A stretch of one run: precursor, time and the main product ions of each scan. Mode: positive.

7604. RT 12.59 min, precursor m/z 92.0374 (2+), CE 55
mz,intensity
52.019,100
53.039,10
65.039,53
65.766,11
65.853,14
65.929,12
71.369,10
74.393,11
75.398,10
77.570,11
89.003,24
95.050,27
98.008,13
117.015,10
117.960,62
118.968,28
119.224,11
127.842,11
135.970,18
137.170,11
139.940,11
180.939,13

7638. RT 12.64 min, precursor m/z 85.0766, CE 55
mz,intensity
56.050,11
58.066,33
65.894,14
68.050,47
85.077,100

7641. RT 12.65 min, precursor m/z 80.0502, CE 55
mz,intensity
53.003,5
53.039,8
54.035,42
80.050,100

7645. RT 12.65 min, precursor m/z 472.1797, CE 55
mz,intensity
69.071,3
134.046,9
165.023,6
178.078,56
179.086,100
180.089,8
182.050,41
194.050,3
208.985,3

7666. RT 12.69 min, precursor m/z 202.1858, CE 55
mz,intensity
66.005,36
71.061,45
79.004,30
81.071,34
99.930,32
119.086,38
120.056,39
121.043,56
134.072,49
145.101,42
161.082,100
162.090,44
174.218,42

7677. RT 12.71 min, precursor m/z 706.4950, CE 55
mz,intensity
57.071,21
91.055,4
147.117,4
178.077,4
179.086,6
251.047,16
304.871,17
327.078,100
328.082,9
383.141,48
384.143,7
439.203,33
440.206,5
495.267,8

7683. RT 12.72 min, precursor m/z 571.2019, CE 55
mz,intensity
53.949,16
54.069,16
57.071,23
81.070,32
178.078,49
179.087,100
180.089,53
206.036,57
218.821,17
240.983,32
255.963,26
256.979,21
304.862,20
304.879,27
326.887,16
346.883,18

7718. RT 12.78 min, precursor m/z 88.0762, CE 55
mz,intensity
53.956,1
54.979,1
70.066,2
88.076,100

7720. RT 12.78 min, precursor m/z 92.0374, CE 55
mz,intensity
52.019,100
65.039,24
65.942,12
89.002,22

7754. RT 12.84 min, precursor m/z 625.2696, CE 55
mz,intensity
93.070,5
121.065,34
164.071,15
178.078,34
179.086,100
180.089,9
207.087,3
304.873,4

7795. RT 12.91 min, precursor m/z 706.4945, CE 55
mz,intensity
57.071,18
66.052,3
81.071,3
129.845,3
138.065,3
147.117,5
178.078,7
179.086,12
204.209,14
233.036,5
251.047,13
304.869,9
327.078,100
383.141,41
439.203,24
495.267,6
535.523,3
612.218,3
614.339,3
614.405,4
704.880,5

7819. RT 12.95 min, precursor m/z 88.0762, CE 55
mz,intensity
68.963,1
70.066,2
78.016,1
88.076,100

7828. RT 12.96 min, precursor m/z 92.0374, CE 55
mz,intensity
52.019,100
59.931,18
61.060,17
65.027,18
65.039,41
65.944,11
70.075,11
72.948,12
82.866,13
89.003,32

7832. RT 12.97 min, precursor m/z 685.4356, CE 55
mz,intensity
59.061,14
80.943,8
86.097,13
121.065,11
140.068,33
178.078,52
179.086,100
180.089,12
202.166,9
210.958,9
304.864,42
376.838,10
401.096,10
460.668,11

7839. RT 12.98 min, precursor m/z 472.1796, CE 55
mz,intensity
134.046,10
165.023,4
178.078,69
179.086,100
180.089,6
182.050,35
194.050,5
204.820,5

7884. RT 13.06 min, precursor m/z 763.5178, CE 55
mz,intensity
59.061,100
60.045,12
65.950,4
66.064,4
98.958,4
101.071,83
101.108,4
131.139,4
178.078,7
179.086,13
244.829,4
304.878,13
327.079,11
328.081,5
368.930,4
383.142,6
466.920,4
547.214,4
603.807,4
713.351,4
721.510,4

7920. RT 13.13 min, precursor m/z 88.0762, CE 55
mz,intensity
66.086,1
70.066,3
88.076,100

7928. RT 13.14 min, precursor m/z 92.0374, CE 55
mz,intensity
52.019,100
59.931,17
65.039,13
71.056,11
89.003,26

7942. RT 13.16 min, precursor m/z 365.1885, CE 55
mz,intensity
54.056,59
55.055,63
70.959,88
72.938,100
90.948,81
94.130,65
141.000,77
148.990,59
165.036,70
165.070,62
178.009,56
199.822,58
299.131,96
301.147,61

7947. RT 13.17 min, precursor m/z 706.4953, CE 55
mz,intensity
57.071,24
91.055,6
130.959,3
178.078,7
179.086,9
251.047,17
255.198,4
304.878,17
307.110,4
327.078,100
328.081,8
383.141,52
384.146,5
385.017,3
439.203,31
449.892,3
495.266,10
570.505,4

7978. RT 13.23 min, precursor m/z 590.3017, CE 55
mz,intensity
60.976,8
126.895,7
163.141,7
178.078,37
179.086,100
180.089,10
200.932,6
322.745,7
389.438,7
511.991,8

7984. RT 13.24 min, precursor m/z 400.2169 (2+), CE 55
mz,intensity
57.071,100
69.071,50
69.743,32
70.757,32
71.383,35
74.399,36
81.071,63
83.086,35
88.097,30
93.071,35
95.086,51
107.086,61
109.102,38
116.404,35
135.117,38
137.628,40
144.245,30
147.117,96
165.070,34
235.797,31
673.975,34
761.459,32

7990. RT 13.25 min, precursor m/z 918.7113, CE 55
mz,intensity
147.117,5
233.037,3
251.047,14
327.078,100
328.082,9
383.141,50
384.144,4
439.203,36
440.207,3
495.266,11

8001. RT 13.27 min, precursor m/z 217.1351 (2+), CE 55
mz,intensity
55.055,27
57.071,43
69.071,56
72.938,38
80.996,20
81.071,21
83.086,24
90.948,23
95.086,25
110.072,20
113.964,28
128.964,27
131.975,27
133.102,28
138.995,37
146.974,22
159.970,21
166.979,33
172.006,32
202.439,42
202.451,100
304.876,88

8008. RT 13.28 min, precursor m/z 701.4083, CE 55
mz,intensity
61.072,33
65.957,30
65.959,28
119.086,54
138.124,30
178.078,54
179.086,100
180.089,30
286.314,36
304.872,34
356.835,31
375.450,27

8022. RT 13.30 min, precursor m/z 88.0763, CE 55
mz,intensity
70.066,4
84.959,1
88.076,100

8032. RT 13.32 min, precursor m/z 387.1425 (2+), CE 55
mz,intensity
57.071,68
60.781,11
66.006,11
91.055,15
117.070,11
119.086,13
147.117,100
148.121,11
165.070,57
179.085,15
181.065,10
194.073,16
215.488,10
286.976,13
304.865,12
308.803,10
343.039,17
346.199,10
348.932,13
447.989,12
448.985,18
698.019,11

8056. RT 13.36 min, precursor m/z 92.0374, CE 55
mz,intensity
50.039,12
52.019,100
65.947,11
65.993,11
89.003,13

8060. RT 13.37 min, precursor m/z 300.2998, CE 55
mz,intensity
55.055,15
57.071,38
59.927,13
64.902,13
71.086,23
100.067,17
105.070,13
110.072,14
146.977,15
288.010,13
290.765,13
300.300,100

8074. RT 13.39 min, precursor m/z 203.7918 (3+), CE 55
mz,intensity
58.834,48
61.025,63
61.036,48
61.056,49
61.073,54
61.077,56
63.368,53
68.543,55
71.565,48
72.938,51
112.766,48
113.964,100
119.086,55
121.043,49
131.974,69
134.072,55
149.024,68
161.082,78
164.106,53
177.113,53
405.635,49
415.962,48

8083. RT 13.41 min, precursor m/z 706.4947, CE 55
mz,intensity
57.071,25
91.055,4
147.117,9
178.078,6
179.085,6
251.047,13
304.866,6
327.078,100
328.082,9
383.141,69
384.144,7
439.203,39
495.265,13

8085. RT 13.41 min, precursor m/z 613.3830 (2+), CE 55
mz,intensity
95.086,13
105.034,100
149.023,19
150.984,18
166.979,25
178.078,14
179.086,27
182.974,15
194.974,24
196.974,21
200.985,12
212.984,25
214.985,10
217.990,10
220.954,16
238.964,29
283.262,54
287.073,10
311.295,42
312.298,11
342.989,15
356.352,22

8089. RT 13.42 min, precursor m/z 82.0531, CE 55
mz,intensity
54.035,10
56.050,100
67.042,3

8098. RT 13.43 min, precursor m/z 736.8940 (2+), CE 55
mz,intensity
105.034,100
147.117,52
149.024,15
150.984,13
166.979,16
179.086,14
194.974,21
196.975,34
212.985,20
214.985,19
227.047,10
228.956,10
235.027,10
238.964,23
239.047,8
287.072,10
324.980,10
337.024,55
342.991,15
393.087,11
525.184,9
1042.543,7

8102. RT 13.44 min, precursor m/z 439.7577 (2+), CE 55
mz,intensity
71.086,45
95.050,8
105.034,100
106.037,13
116.985,8
131.000,12
143.000,14
145.016,8
166.979,10
168.979,11
178.078,35
179.086,66
194.974,9
196.975,48
198.970,10
202.582,34
212.985,10
214.985,23
219.990,9
304.865,20
304.886,10
327.078,26

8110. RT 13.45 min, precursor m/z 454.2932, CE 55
mz,intensity
57.071,100
65.890,70
101.038,66
178.078,87
278.243,74
321.396,68
353.054,78
438.763,81

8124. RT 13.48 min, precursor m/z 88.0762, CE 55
mz,intensity
70.066,4
78.006,1
82.961,1
85.095,1
88.076,100

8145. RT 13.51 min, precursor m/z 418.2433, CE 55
mz,intensity
57.071,5
105.034,8
169.065,8
177.057,3
178.066,10
178.078,74
179.086,100
180.089,11
196.076,43
304.874,3

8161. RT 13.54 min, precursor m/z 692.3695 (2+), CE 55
mz,intensity
142.016,4
154.991,3
158.011,4
165.070,6
173.001,4
178.078,65
179.086,100
180.089,14
185.022,3
201.032,9
241.016,4
367.111,6

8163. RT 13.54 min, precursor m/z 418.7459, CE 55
mz,intensity
57.071,7
105.034,10
150.984,4
166.979,5
169.065,8
178.078,84
179.086,100
180.089,13
196.076,39
196.975,3
197.079,4
203.814,9
304.867,6

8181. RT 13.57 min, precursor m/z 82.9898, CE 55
mz,intensity
56.050,100
64.979,30
82.990,68

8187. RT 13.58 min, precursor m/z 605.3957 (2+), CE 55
mz,intensity
149.024,21
178.078,7
179.002,17
179.086,20
187.101,7
195.013,5
197.012,100
205.111,29
207.396,9
215.023,32
220.028,19
222.992,49
223.122,11
241.002,95
242.006,7
246.008,13
259.013,9
264.019,16
309.138,22
327.148,14
335.117,13
353.128,32

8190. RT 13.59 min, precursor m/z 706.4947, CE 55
mz,intensity
57.071,22
91.055,4
147.117,5
178.078,15
179.086,12
251.047,13
304.876,9
327.078,100
328.082,11
383.141,43
384.145,6
439.203,28
440.207,3
495.267,6

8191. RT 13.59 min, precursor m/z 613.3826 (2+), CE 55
mz,intensity
105.034,100
149.024,22
150.984,14
166.979,24
168.959,7
182.974,15
193.977,8
194.974,36
196.975,18
200.985,8
202.633,13
212.985,28
214.985,8
217.990,7
220.953,19
238.964,35
287.074,9
299.000,9
304.869,10
307.099,7
324.979,15
342.989,25

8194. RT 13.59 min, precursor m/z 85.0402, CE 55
mz,intensity
53.907,3
56.050,9
57.046,9
57.054,5
58.066,29
66.012,3
66.062,3
66.099,4
68.050,38
85.040,100

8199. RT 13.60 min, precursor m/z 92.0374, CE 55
mz,intensity
52.019,100
65.039,34
70.902,14
71.033,19
71.035,18
74.023,16

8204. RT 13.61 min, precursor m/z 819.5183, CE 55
mz,intensity
58.899,18
60.891,22
60.964,18
97.052,26
110.072,44
165.070,75
178.078,82
179.086,100
203.071,24
211.230,23
453.775,18
590.594,21
681.512,20
697.434,21
743.193,18

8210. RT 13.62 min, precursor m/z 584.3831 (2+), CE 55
mz,intensity
105.034,100
131.000,9
140.985,8
143.000,9
145.016,11
149.024,13
166.979,8
168.980,9
179.086,13
194.974,10
196.975,65
198.970,10
202.544,20
212.985,6
214.985,35
219.991,10
235.027,10
263.058,10
282.991,7
283.263,6
304.862,8
304.883,7

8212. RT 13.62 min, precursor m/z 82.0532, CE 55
mz,intensity
54.035,15
56.050,100
64.979,28
67.042,4

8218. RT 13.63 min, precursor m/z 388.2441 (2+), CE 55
mz,intensity
57.071,80
58.893,34
66.094,33
71.086,70
81.066,32
81.070,41
87.446,33
94.115,32
110.768,33
119.313,33
149.023,44
151.075,100
154.074,34
164.985,36
165.070,34
219.298,32
261.179,32
271.255,34
375.352,32
508.553,32
592.462,36
596.541,38

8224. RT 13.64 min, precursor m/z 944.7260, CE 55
mz,intensity
147.117,4
233.036,4
251.047,14
327.078,100
328.082,6
383.141,54
384.144,5
439.203,37
440.207,3
495.266,12

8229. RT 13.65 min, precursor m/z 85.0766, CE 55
mz,intensity
58.066,24
68.050,41
85.077,100

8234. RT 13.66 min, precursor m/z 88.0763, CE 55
mz,intensity
70.066,6
70.096,1
77.954,1
88.076,100

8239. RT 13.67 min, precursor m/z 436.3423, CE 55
mz,intensity
57.071,5
149.023,100

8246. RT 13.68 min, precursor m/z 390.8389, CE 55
mz,intensity
57.071,5
71.086,4
121.029,6
149.023,100

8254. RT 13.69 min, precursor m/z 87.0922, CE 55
mz,intensity
58.066,5
59.061,5
62.055,3
70.066,69
87.092,100

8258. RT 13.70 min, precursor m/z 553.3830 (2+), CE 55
mz,intensity
81.071,12
95.086,15
105.034,24
146.974,19
149.023,15
152.984,10
164.985,32
166.985,20
179.085,21
304.866,30
307.136,17
309.151,15
313.274,14
327.078,81
327.161,17
328.082,100
329.084,26
329.178,24
347.189,20
383.140,15
384.144,25
385.146,16

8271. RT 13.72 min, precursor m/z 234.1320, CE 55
mz,intensity
57.071,17
65.905,14
136.087,15
165.070,37
194.951,14
203.193,100

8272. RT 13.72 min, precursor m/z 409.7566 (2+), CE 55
mz,intensity
57.071,100
60.939,13
71.086,99
77.628,14
95.086,16
105.034,26
111.847,15
131.001,27
143.000,15
145.016,13
157.016,16
164.985,18
166.985,64
189.008,13
196.974,16
214.987,14
259.123,14
271.011,14
272.432,13
304.873,15
318.993,13
388.579,13

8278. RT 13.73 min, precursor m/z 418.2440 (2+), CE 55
mz,intensity
61.255,8
63.571,8
66.079,7
71.086,21
77.181,8
77.814,8
84.957,8
95.086,8
105.034,29
115.383,8
150.984,10
166.979,16
178.078,46
179.086,100
192.210,8
194.974,12
196.076,44
200.985,8
238.963,7
249.068,18
375.767,8
494.638,8

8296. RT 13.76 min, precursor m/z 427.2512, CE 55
mz,intensity
81.071,6
146.060,4
178.078,8
179.086,23
197.012,17
198.991,26
213.007,31
214.986,84
217.002,5
229.002,100
230.002,5
230.981,15
231.018,5
232.997,33
233.996,3
236.023,4
238.002,5
247.012,27
248.991,12
252.018,7

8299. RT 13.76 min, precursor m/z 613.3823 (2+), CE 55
mz,intensity
105.034,100
149.024,31
150.984,18
166.979,26
168.958,6
182.974,14
193.977,10
194.974,45
196.974,20
200.985,9
211.988,9
212.985,33
214.985,10
217.990,7
220.954,17
238.964,32
287.073,10
299.001,8
304.876,11
307.099,10
324.980,15
342.990,20

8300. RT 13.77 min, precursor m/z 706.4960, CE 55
mz,intensity
57.071,24
91.055,4
147.117,4
179.086,3
233.036,3
251.047,12
304.882,5
327.078,100
328.082,8
383.141,43
384.145,4
439.203,24
440.206,3
495.265,5

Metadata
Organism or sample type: Bacteroides thetaiotaomicron
MS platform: Thermo Q-Exactive HF
Preparation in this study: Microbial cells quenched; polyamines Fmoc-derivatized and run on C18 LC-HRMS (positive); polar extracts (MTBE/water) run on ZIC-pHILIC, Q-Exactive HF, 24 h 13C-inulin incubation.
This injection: treatment: 13C-labelled inulin tracer; material: microbial cells; strain: ATCC 29148; method: Fmoc-derivatization-LC-HRMS; time: 24 h
Dataset: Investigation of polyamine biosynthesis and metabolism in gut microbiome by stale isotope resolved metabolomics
